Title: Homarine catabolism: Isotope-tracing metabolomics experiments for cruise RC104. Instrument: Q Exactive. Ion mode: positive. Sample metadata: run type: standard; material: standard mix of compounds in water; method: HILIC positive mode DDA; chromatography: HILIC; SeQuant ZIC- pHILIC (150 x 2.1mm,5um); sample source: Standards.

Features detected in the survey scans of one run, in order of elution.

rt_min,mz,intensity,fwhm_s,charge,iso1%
22.06,329.979,9.1e3,25,-,-
22.06,140.017,8.9e3,31,-,-
22.06,649.881,8.9e3,7,-,-
22.08,103.552,1.5e4,40,-,-
22.08,223.021,1.3e4,73,-,-
22.08,93.045,1.1e4,91,-,-
22.08,209.070,9.6e3,23,-,-
22.10,74.033,1.5e4,13,-,-
22.10,375.116,1.1e4,27,-,-
22.10,167.013,1.1e4,54,-,-
22.10,101.053,9.3e3,6,-,-
22.10,241.999,9.1e3,18,-,-
22.12,319.114,1.3e4,47,-,-
22.12,99.092,8.3e3,13,-,-
22.12,626.909,7.7e3,21,-,-
22.12,83.066,7.6e3,20,-,-
22.14,125.047,2.3e4,23,-,-
22.14,242.996,1.1e4,67,-,-
22.14,139.008,1.0e4,6,-,-
22.14,153.051,9.9e3,72,-,-
22.14,343.295,9.7e3,6,-,-
22.16,72.085,1.2e4,70,-,-
22.16,91.055,1.1e4,66,-,-
22.16,97.998,8.8e3,15,-,-
22.19,159.030,1.8e4,80,-,-
22.19,91.029,1.3e4,31,-,-
22.19,112.087,1.0e4,47,-,-
22.19,524.896,8.9e3,11,-,-
22.19,272.142,8.4e3,9,-,-
22.19,97.001,7.9e3,16,-,-
22.21,97.040,1.5e4,144,-,-
22.21,101.035,9.7e3,63,-,-
22.21,256.975,7.9e3,17,-,-
22.23,149.117,1.4e4,67,-,-
22.23,470.938,1.1e4,20,-,-
22.23,100.040,1.0e4,31,-,-
22.23,158.986,9.2e3,24,-,-
22.25,182.028,9.7e3,15,-,-
22.25,257.153,9.0e3,16,-,-
22.25,98.989,7.9e3,12,-,-
22.28,161.107,1.0e4,26,-,-
22.30,164.080,2.5e4,11,-,-
22.30,169.047,1.6e4,27,-,-
22.30,88.089,1.3e4,19,-,-
22.30,103.552,1.1e4,32,-,-
22.30,225.984,1.1e4,6,-,-
22.30,426.948,7.7e3,15,-,-
22.32,72.077,1.1e4,83,-,-
22.32,454.960,7.6e3,16,-,-
22.34,199.169,1.0e4,19,-,-
22.34,228.019,1.0e4,39,-,-
22.34,500.947,1.0e4,26,-,-
22.34,224.987,9.2e3,12,-,-
22.34,232.114,8.3e3,12,-,-
22.37,346.950,1.1e4,15,-,-
22.37,512.895,1.0e4,41,-,-
22.37,186.185,9.0e3,75,-,-
22.37,262.049,8.7e3,28,-,-
22.37,212.143,8.6e3,12,-,-
22.38,112.100,1.4e4,86,-,-
22.38,650.882,1.0e4,21,-,-
22.38,394.006,1.0e4,16,-,-
22.38,353.981,8.6e3,9,-,-
22.38,164.106,8.2e3,8,-,-
22.41,223.096,1.7e4,25,-,-
22.41,224.055,1.3e4,88,-,-
22.41,222.024,1.2e4,23,-,-
22.41,172.152,1.1e4,24,-,-
22.41,117.066,1.0e4,24,-,-
22.41,603.894,7.9e3,20,-,-
22.43,212.938,1.2e4,34,-,-
22.43,418.952,1.1e4,20,-,-
22.43,118.123,1.0e4,8,-,-
22.45,649.882,1.2e4,29,-,-
22.45,170.096,9.6e3,13,-,-
22.47,153.033,1.1e4,11,-,-
22.47,152.128,8.3e3,23,-,-
22.49,97.085,1.5e4,128,-,-
22.49,383.399,1.1e4,23,-,-
22.52,123.394,2.1e4,21,-,-
22.52,99.056,1.4e4,15,-,-
22.52,164.611,1.1e4,20,-,-
22.52,181.163,8.1e3,10,-,-
22.57,125.047,1.9e4,12,-,-
22.57,73.065,1.6e4,104,-,-
22.57,66.035,1.1e4,92,-,-
22.59,117.102,1.1e4,24,-,-
22.59,100.040,9.1e3,12,-,-
22.59,74.101,9.0e3,23,-,-
22.61,88.089,1.1e4,12,-,-
22.61,236.953,7.7e3,10,-,-
22.63,138.969,9.7e3,17,-,-
22.63,147.092,9.5e3,14,-,-
22.63,123.055,8.8e3,27,-,-
22.63,626.909,8.0e3,17,-,-
22.66,123.066,1.8e4,21,-,-
22.66,103.087,1.5e4,56,-,-
22.66,749.829,1.1e4,17,-,-
22.68,115.060,1.6e4,20,-,-
22.68,225.984,1.3e4,15,-,-
